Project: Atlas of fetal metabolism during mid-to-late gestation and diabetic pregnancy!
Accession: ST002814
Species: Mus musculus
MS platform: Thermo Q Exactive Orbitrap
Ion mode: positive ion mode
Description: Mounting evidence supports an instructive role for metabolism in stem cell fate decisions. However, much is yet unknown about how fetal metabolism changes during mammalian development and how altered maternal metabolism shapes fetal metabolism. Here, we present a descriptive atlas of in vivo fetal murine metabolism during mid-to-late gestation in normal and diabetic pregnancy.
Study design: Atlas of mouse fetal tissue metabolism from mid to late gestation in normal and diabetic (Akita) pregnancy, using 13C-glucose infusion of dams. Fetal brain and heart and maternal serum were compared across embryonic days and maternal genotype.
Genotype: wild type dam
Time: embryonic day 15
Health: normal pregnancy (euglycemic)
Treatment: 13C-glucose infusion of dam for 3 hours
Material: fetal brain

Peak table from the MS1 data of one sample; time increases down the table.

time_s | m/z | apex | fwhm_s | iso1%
970 | 300.922 | 9.0e3 | 195 | -
970 | 331.001 | 4.4e3 | 38 | -
973 | 346.980 | 1.5e4 | 174 | -
973 | 233.967 | 1.0e4 | 202 | -
973 | 240.997 | 6.9e3 | 192 | -
977 | 212.137 | 2.2e4 | 38 | -
977 | 221.016 | 1.2e4 | 289 | -
977 | 437.897 | 6.0e3 | 94 | -
977 | 100.024 | 5.0e3 | 174 | -
977 | 183.137 | 4.8e3 | 76 | -
977 | 187.144 | 4.4e3 | 28 | -
977 | 287.221 | 4.3e3 | 69 | -
980 | 197.016 | 6.3e4 | 209 | -
980 | 216.047 | 5.4e3 | 89 | -
980 | 137.980 | 5.4e3 | 112 | -
984 | 212.179 | 2.8e4 | 17 | -
984 | 403.936 | 9.3e3 | 188 | -
984 | 256.982 | 7.1e3 | 164 | -
984 | 450.009 | 6.2e3 | 149 | -
984 | 710.362 | 5.8e3 | 45 | -
984 | 213.123 | 4.9e3 | 52 | -
987 | 250.993 | 2.1e4 | 195 | -
987 | 157.028 | 1.2e4 | 316 | -
987 | 239.963 | 1.1e4 | 278 | -
987 | 359.921 | 1.0e4 | 194 | -
987 | 203.993 | 8.0e3 | 202 | -
987 | 370.981 | 7.8e3 | 146 | -
987 | 219.988 | 6.8e3 | 240 | -
987 | 142.051 | 6.5e3 | 254 | -
987 | 281.970 | 5.3e3 | 100 | -
987 | 447.345 | 5.2e3 | 108 | -
990 | 274.993 | 2.2e4 | 202 | -
990 | 282.972 | 8.3e3 | 191 | -
990 | 325.959 | 7.2e3 | 178 | -
990 | 437.923 | 6.0e3 | 94 | -
990 | 254.063 | 6.0e3 | 55 | -
990 | 545.997 | 5.3e3 | 84 | -
990 | 284.196 | 5.1e3 | 124 | -
990 | 223.979 | 5.1e3 | 90 | -
990 | 226.179 | 4.9e3 | 121 | -
990 | 205.118 | 4.9e3 | 97 | -
990 | 161.050 | 4.8e3 | 31 | -
990 | 216.195 | 4.8e3 | 84 | -
990 | 118.091 | 4.3e3 | 38 | -
994 | 351.936 | 2.1e4 | 191 | -
994 | 290.034 | 1.5e4 | 292 | -
994 | 259.962 | 7.6e3 | 226 | -
994 | 102.013 | 6.7e3 | 151 | -
994 | 225.020 | 6.4e3 | 237 | -
994 | 139.075 | 5.6e3 | 55 | -
994 | 153.050 | 4.8e3 | 99 | -
997 | 212.175 | 3.4e4 | 65 | -
997 | 212.074 | 1.8e4 | 45 | -
997 | 337.939 | 8.3e3 | 142 | -
997 | 162.070 | 7.2e3 | 212 | -
997 | 140.021 | 6.0e3 | 216 | -
997 | 240.047 | 5.0e3 | 52 | -
997 | 152.070 | 4.6e3 | 75 | -
1001 | 173.016 | 1.4e4 | 191 | -
1001 | 247.982 | 1.4e4 | 202 | -
1001 | 120.023 | 1.1e4 | 212 | -
1001 | 232.190 | 4.5e3 | 38 | -
1004 | 251.977 | 1.5e4 | 202 | -
1004 | 418.892 | 1.3e4 | 205 | -
1004 | 378.899 | 9.4e3 | 188 | -
1008 | 164.091 | 8.9e3 | 350 | -
1008 | 118.072 | 4.9e3 | 117 | -
1011 | 297.959 | 2.7e4 | 230 | -
1011 | 260.997 | 7.9e3 | 195 | -
1011 | 110.060 | 5.9e3 | 97 | -
1011 | 253.966 | 5.4e3 | 101 | -
1014 | 212.136 | 2.1e4 | 58 | -
1014 | 199.995 | 2.0e4 | 205 | -
1014 | 174.000 | 1.6e4 | 191 | -
1014 | 245.019 | 9.2e3 | 188 | -
1014 | 180.002 | 7.8e3 | 153 | -
1014 | 257.966 | 6.7e3 | 146 | -
1014 | 219.970 | 5.2e3 | 45 | -
1014 | 255.231 | 4.8e3 | 17 | -
1014 | 437.924 | 4.5e3 | 17 | -
1018 | 212.061 | 5.1e4 | 127 | -
1018 | 273.959 | 4.0e4 | 209 | -
1018 | 137.983 | 3.8e4 | 312 | -
1018 | 374.902 | 1.4e4 | 205 | -
1018 | 274.943 | 1.3e4 | 212 | -
1018 | 156.002 | 7.6e3 | 156 | -
1018 | 155.990 | 5.3e3 | 72 | -
1018 | 171.088 | 5.0e3 | 28 | -
1021 | 143.039 | 1.3e5 | 261 | -
1021 | 213.094 | 3.2e4 | 41 | -
1021 | 212.065 | 2.4e4 | 31 | -
1021 | 178.968 | 1.1e4 | 148 | -
1021 | 269.003 | 8.3e3 | 170 | -
1021 | 271.089 | 5.8e3 | 76 | -
1021 | 198.016 | 5.3e3 | 62 | -
1021 | 174.013 | 5.1e3 | 38 | -
1021 | 111.080 | 4.8e3 | 55 | -
1021 | 214.179 | 4.7e3 | 141 | -
1025 | 250.179 | 5.0e3 | 52 | -
1025 | 220.132 | 5.0e3 | 65 | -
1028 | 156.138 | 4.3e3 | 31 | -
1032 | 212.015 | 1.8e4 | 38 | -
1032 | 124.041 | 1.1e4 | 21 | -
1032 | 94.065 | 5.7e3 | 52 | -
1032 | 280.262 | 5.2e3 | 48 | -
1035 | 709.790 | 7.6e3 | 38 | -
1035 | 220.919 | 6.4e3 | 223 | -
1035 | 299.257 | 5.8e3 | 258 | -
1035 | 180.101 | 5.8e3 | 93 | -
1035 | 101.060 | 5.0e3 | 24 | -
1039 | 212.120 | 7.5e3 | 107 | -
1039 | 258.205 | 3.9e3 | 21 | -
1042 | 219.982 | 3.5e4 | 215 | -
1042 | 144.043 | 6.5e3 | 190 | -
1042 | 321.912 | 5.0e3 | 93 | -
1042 | 154.086 | 4.3e3 | 38 | -
1045 | 212.012 | 4.4e4 | 38 | -
1045 | 195.982 | 2.8e4 | 188 | -
1045 | 212.051 | 1.4e4 | 34 | -
1045 | 261.945 | 7.6e3 | 251 | -
1045 | 278.927 | 6.6e3 | 79 | -
1045 | 314.048 | 5.8e3 | 248 | -
1045 | 141.065 | 5.4e3 | 79 | -
1045 | 200.201 | 4.8e3 | 72 | -
1045 | 316.283 | 4.3e3 | 41 | -
1049 | 196.966 | 1.0e4 | 180 | -
1049 | 536.163 | 5.5e3 | 86 | -
1049 | 180.904 | 4.5e3 | 72 | -
1052 | 215.973 | 1.4e4 | 148 | -
1052 | 340.028 | 9.2e3 | 295 | -
1052 | 123.117 | 6.9e3 | 354 | -
1052 | 222.946 | 6.6e3 | 145 | -
1052 | 143.070 | 5.8e3 | 165 | -
1052 | 149.059 | 5.7e3 | 218 | -
1052 | 135.080 | 4.5e3 | 51 | -
1052 | 116.107 | 4.3e3 | 34 | -
1055 | 356.005 | 9.1e3 | 289 | -
1055 | 215.076 | 9.1e3 | 295 | -
1055 | 168.043 | 7.9e3 | 257 | -
1055 | 224.941 | 6.0e3 | 62 | -
1055 | 78.956 | 5.2e3 | 82 | -
1055 | 353.206 | 4.6e3 | 27 | -
1059 | 340.914 | 1.7e4 | 159 | -
1059 | 422.863 | 8.9e3 | 76 | -
1059 | 218.895 | 8.4e3 | 240 | -
1059 | 709.933 | 6.6e3 | 17 | -
1059 | 167.046 | 6.3e3 | 138 | -
1059 | 258.928 | 6.2e3 | 96 | -
1059 | 183.137 | 4.7e3 | 38 | -
1059 | 166.097 | 4.5e3 | 21 | -
1063 | 256.058 | 4.7e4 | 302 | -
1063 | 296.925 | 2.7e4 | 155 | -
1063 | 136.949 | 1.9e4 | 194 | -
1063 | 212.055 | 1.5e4 | 31 | -
1063 | 306.927 | 8.9e3 | 58 | -
1063 | 298.921 | 8.6e3 | 79 | -
1063 | 202.917 | 7.4e3 | 272 | -
1063 | 384.904 | 7.4e3 | 113 | -
1063 | 244.902 | 7.2e3 | 52 | -
1063 | 378.873 | 7.0e3 | 41 | -
1063 | 126.052 | 6.9e3 | 208 | -
1063 | 294.055 | 6.3e3 | 124 | -
1066 | 120.972 | 6.0e4 | 292 | 13
1066 | 162.929 | 3.5e4 | 219 | -
1066 | 218.948 | 3.3e4 | 72 | -
1066 | 203.955 | 3.3e4 | 275 | -
1066 | 213.094 | 3.2e4 | 150 | -
1066 | 212.131 | 3.0e4 | 41 | -
1066 | 212.033 | 2.1e4 | 271 | -
1066 | 362.896 | 1.8e4 | 48 | -
1066 | 188.941 | 1.6e4 | 62 | -
1066 | 166.974 | 1.4e4 | 225 | -
1066 | 198.961 | 1.4e4 | 110 | -
1066 | 242.909 | 6.8e3 | 41 | -
1066 | 380.020 | 6.4e3 | 65 | -
1066 | 524.855 | 6.0e3 | 24 | -
1066 | 284.866 | 5.9e3 | 14 | -
1066 | 238.954 | 5.5e3 | 17 | -
1066 | 214.938 | 5.3e3 | 45 | -
1066 | 331.001 | 4.9e3 | 58 | -
1066 | 240.918 | 4.7e3 | 20 | -
1066 | 213.184 | 4.2e3 | 31 | -
1069 | 212.177 | 3.7e4 | 51 | -
1069 | 212.116 | 1.5e4 | 27 | -
1069 | 406.886 | 1.4e4 | 55 | -
1069 | 262.937 | 1.2e4 | 65 | -
1069 | 284.919 | 1.0e4 | 38 | -
1069 | 260.911 | 9.9e3 | 65 | -
1069 | 212.069 | 6.2e3 | 27 | -
1073 | 164.930 | 4.6e4 | 58 | -
1073 | 264.933 | 1.2e4 | 44 | -
1073 | 212.078 | 1.1e4 | 65 | -
1073 | 280.910 | 8.5e3 | 41 | -
1073 | 161.998 | 8.3e3 | 278 | -
1073 | 162.045 | 6.5e3 | 148 | -
1073 | 284.926 | 6.4e3 | 45 | -
1073 | 200.950 | 6.3e3 | 62 | -
1073 | 300.909 | 5.6e3 | 24 | -
1073 | 384.878 | 5.4e3 | 31 | -
1073 | 146.925 | 5.3e3 | 24 | -
1073 | 240.942 | 5.2e3 | 17 | -
1076 | 186.944 | 1.1e5 | 58 | 14
1076 | 202.921 | 8.4e4 | 51 | -
1076 | 140.971 | 6.4e4 | 86 | -
1076 | 268.892 | 4.8e4 | 41 | -
1076 | 228.950 | 2.3e4 | 79 | -
1076 | 340.040 | 1.8e4 | 48 | -
1076 | 328.909 | 1.0e4 | 48 | -
1076 | 188.027 | 6.1e3 | 34 | -
1076 | 252.024 | 6.0e3 | 41 | -
1076 | 304.925 | 5.7e3 | 14 | -
1076 | 328.883 | 5.3e3 | 27 | -
1076 | 133.086 | 4.7e3 | 141 | -
1080 | 226.936 | 9.2e4 | 41 | 14
1080 | 292.907 | 7.5e4 | 24 | 14
1080 | 206.943 | 5.1e4 | 38 | -
1080 | 180.963 | 3.8e4 | 38 | -
1080 | 250.932 | 3.0e4 | 34 | -
1080 | 308.885 | 2.8e4 | 27 | -
1080 | 226.904 | 2.2e4 | 34 | -
1080 | 186.911 | 2.2e4 | 38 | -
1080 | 296.050 | 2.0e4 | 55 | -
1080 | 184.961 | 1.9e4 | 79 | -
1080 | 362.022 | 1.8e4 | 44 | -
1080 | 204.922 | 9.2e3 | 37 | -
1080 | 424.022 | 9.0e3 | 44 | -
1080 | 306.901 | 8.8e3 | 31 | -
1080 | 212.122 | 7.5e3 | 44 | -
1080 | 352.874 | 6.9e3 | 13 | -
1080 | 270.893 | 6.3e3 | 13 | -
1080 | 396.874 | 5.9e3 | 17 | -
1080 | 100.039 | 5.8e3 | 48 | -
1080 | 294.922 | 5.5e3 | 17 | -
1083 | 484.894 | 5.3e4 | 24 | -
1083 | 358.879 | 4.9e4 | 20 | 15
1083 | 398.871 | 3.4e4 | 24 | -
1083 | 312.906 | 2.7e4 | 24 | -
1083 | 356.896 | 2.1e4 | 20 | -
1083 | 530.813 | 2.0e4 | 20 | -
1083 | 374.856 | 1.9e4 | 27 | -
1083 | 414.848 | 1.7e4 | 20 | -
1083 | 266.896 | 1.5e4 | 24 | -
1083 | 402.014 | 1.3e4 | 27 | -
1083 | 506.850 | 9.9e3 | 17 | -
1083 | 480.819 | 8.5e3 | 14 | -
1083 | 378.903 | 5.6e3 | 17 | -
1086 | 464.843 | 3.0e4 | 24 | -
1086 | 378.878 | 2.3e4 | 21 | -
1086 | 636.778 | 1.6e4 | 14 | -
1086 | 444.850 | 1.5e4 | 24 | -
1086 | 286.927 | 1.5e4 | 24 | -
1086 | 570.808 | 1.5e4 | 24 | -
1086 | 422.868 | 1.0e4 | 14 | -
1086 | 440.877 | 1.0e4 | 20 | -
1086 | 546.791 | 9.3e3 | 17 | -
1086 | 484.842 | 7.1e3 | 14 | -
1086 | 112.076 | 4.4e3 | 55 | -
1090 | 187.107 | 5.3e3 | 34 | -
1093 | 590.854 | 3.6e4 | 28 | -
1093 | 559.854 | 1.7e4 | 24 | -
1093 | 675.338 | 1.1e4 | 17 | -
1093 | 875.772 | 1.1e4 | 17 | -
1093 | 517.863 | 1.0e4 | 21 | -
1093 | 531.815 | 8.2e3 | 21 | -
1093 | 658.772 | 8.1e3 | 21 | -
1093 | 644.337 | 7.2e3 | 17 | -
1093 | 314.901 | 4.9e3 | 21 | -
1097 | 716.827 | 1.1e5 | 28 | 13
1097 | 424.863 | 8.3e4 | 34 | -
1097 | 758.818 | 4.4e4 | 24 | -
1097 | 663.845 | 4.1e4 | 28 | -
1097 | 705.836 | 4.0e4 | 24 | -
1097 | 621.854 | 4.0e4 | 28 | -
1097 | 842.801 | 3.7e4 | 24 | 22
1097 | 811.800 | 3.7e4 | 24 | -
1097 | 685.827 | 3.6e4 | 24 | -
1097 | 747.827 | 3.4e4 | 24 | -
1097 | 442.899 | 3.4e4 | 34 | -
1097 | 508.845 | 3.3e4 | 31 | -
1097 | 937.774 | 2.8e4 | 24 | -
1097 | 698.791 | 2.6e4 | 35 | -
1097 | 789.818 | 2.5e4 | 24 | -
1097 | 979.765 | 2.3e4 | 21 | -
1097 | 831.810 | 2.3e4 | 21 | -
1097 | 530.829 | 2.0e4 | 28 | -
1097 | 717.329 | 1.3e4 | 21 | 110
1097 | 612.835 | 1.3e4 | 21 | -
1097 | 128.948 | 1.1e4 | 21 | -
1097 | 528.854 | 1.1e4 | 21 | -
1097 | 720.773 | 9.1e3 | 28 | -
1097 | 623.826 | 9.0e3 | 17 | -
1097 | 664.347 | 8.4e3 | 17 | -
1097 | 128.947 | 8.2e3 | 31 | -
1097 | 791.789 | 7.8e3 | 17 | -
1097 | 686.328 | 7.7e3 | 14 | -
1097 | 633.346 | 7.0e3 | 21 | -
1097 | 770.311 | 6.8e3 | 17 | -
1097 | 634.819 | 5.5e3 | 17 | -
1100 | 340.881 | 1.5e5 | 34 | 4
1100 | 526.881 | 1.5e5 | 34 | 8
1100 | 632.845 | 1.2e5 | 28 | 10
1100 | 402.881 | 1.1e5 | 34 | 5
1100 | 548.863 | 1.1e5 | 34 | 8
1100 | 800.809 | 9.5e4 | 24 | 13
1100 | 486.863 | 9.5e4 | 34 | -
1100 | 464.881 | 7.7e4 | 34 | -
1100 | 884.791 | 7.6e4 | 24 | 16
1100 | 380.873 | 7.4e4 | 34 | -
1100 | 570.845 | 7.3e4 | 31 | -
1100 | 446.845 | 7.1e4 | 31 | -
1100 | 72.081 | 6.3e4 | 267 | -
1100 | 654.827 | 6.3e4 | 31 | 10
1100 | 610.863 | 6.2e4 | 31 | -
1100 | 694.845 | 5.9e4 | 31 | 10
1100 | 674.836 | 5.4e4 | 24 | -
1100 | 738.809 | 4.6e4 | 24 | -
1100 | 968.774 | 4.5e4 | 24 | -
1100 | 727.818 | 3.8e4 | 24 | -
1100 | 643.836 | 3.7e4 | 24 | -
1100 | 592.827 | 3.6e4 | 31 | -
1100 | 778.827 | 3.6e4 | 31 | -
1100 | 853.791 | 3.5e4 | 24 | -
1100 | 822.791 | 3.4e4 | 24 | -
1100 | 769.809 | 3.4e4 | 24 | -
1100 | 208.938 | 3.4e4 | 34 | -
1100 | 926.783 | 3.3e4 | 24 | -
1100 | 906.773 | 3.0e4 | 24 | -
1100 | 601.845 | 3.0e4 | 24 | -
1100 | 261.120 | 3.0e4 | 320 | -
1100 | 486.837 | 2.8e4 | 31 | -
1100 | 552.809 | 2.7e4 | 31 | -
1100 | 105.042 | 2.6e4 | 31 | -
1100 | 128.992 | 2.5e4 | 28 | -
1100 | 895.783 | 2.5e4 | 24 | -
1100 | 614.810 | 2.5e4 | 28 | -
1100 | 579.863 | 2.2e4 | 24 | -
1100 | 696.818 | 2.0e4 | 24 | -
1100 | 873.801 | 2.0e4 | 17 | -
1100 | 780.800 | 1.9e4 | 21 | -
1100 | 864.781 | 1.9e4 | 21 | -
1100 | 216.066 | 1.8e4 | 66 | -
1100 | 946.793 | 1.7e4 | 28 | -
1100 | 990.756 | 1.6e4 | 24 | -
1100 | 358.891 | 1.6e4 | 24 | -
1100 | 636.792 | 1.4e4 | 24 | -
1100 | 405.198 | 1.4e4 | 38 | -
1100 | 915.793 | 1.3e4 | 17 | -
1100 | 665.816 | 1.3e4 | 17 | -
1100 | 948.763 | 1.3e4 | 17 | -
1100 | 782.774 | 1.2e4 | 31 | -
1100 | 257.099 | 1.2e4 | 35 | -
1100 | 928.755 | 1.1e4 | 21 | -
1100 | 801.311 | 1.1e4 | 17 | 109
1100 | 844.772 | 1.1e4 | 21 | -
1100 | 917.763 | 1.1e4 | 17 | -
1100 | 833.780 | 1.0e4 | 14 | -
1100 | 707.809 | 9.7e3 | 21 | -
1100 | 581.836 | 9.5e3 | 17 | -
1100 | 843.301 | 9.1e3 | 17 | 91
1100 | 927.284 | 9.0e3 | 14 | -
1100 | 749.799 | 8.8e3 | 21 | -
1100 | 622.355 | 8.1e3 | 17 | -
1100 | 969.275 | 7.9e3 | 14 | -
1100 | 187.132 | 6.0e3 | 295 | -
1104 | 380.899 | 1.8e5 | 34 | 5
1104 | 274.935 | 1.7e5 | 28 | -
1104 | 358.917 | 1.1e5 | 34 | -
1104 | 252.927 | 6.8e4 | 34 | -
1104 | 212.935 | 6.7e4 | 28 | -
1104 | 676.809 | 4.6e4 | 31 | -
1104 | 142.005 | 3.1e4 | 127 | -
1104 | 147.998 | 1.8e4 | 28 | -
1104 | 862.810 | 1.7e4 | 28 | -
1104 | 760.791 | 1.4e4 | 24 | -
1104 | 165.012 | 1.1e4 | 31 | -
1104 | 804.755 | 8.8e3 | 24 | -
1104 | 592.799 | 8.7e3 | 17 | -
1104 | 104.008 | 7.1e3 | 14 | -
1104 | 392.286 | 5.5e3 | 38 | -
1107 | 128.969 | 1.9e4 | 24 | -
1107 | 128.915 | 1.8e4 | 17 | -
1107 | 682.823 | 1.7e4 | 17 | -
1107 | 766.804 | 1.6e4 | 17 | -
1107 | 808.796 | 1.5e4 | 14 | -
1107 | 819.786 | 1.2e4 | 17 | -
1107 | 735.805 | 1.1e4 | 21 | -
1107 | 143.984 | 9.7e3 | 28 | -
1107 | 755.814 | 7.7e3 | 14 | -
1111 | 732.801 | 2.9e4 | 14 | -
1111 | 724.814 | 2.0e4 | 14 | -
1111 | 640.832 | 1.9e4 | 14 | -
1111 | 671.831 | 1.3e4 | 14 | -
1111 | 118.005 | 5.7e3 | 24 | -
1111 | 159.101 | 5.2e3 | 169 | -
1114 | 290.883 | 8.4e4 | 14 | -
1114 | 334.873 | 7.9e4 | 17 | -
1114 | 396.873 | 5.3e4 | 14 | -
1114 | 542.855 | 5.1e4 | 14 | -
1114 | 356.854 | 4.5e4 | 14 | -
1114 | 648.819 | 3.5e4 | 10 | -
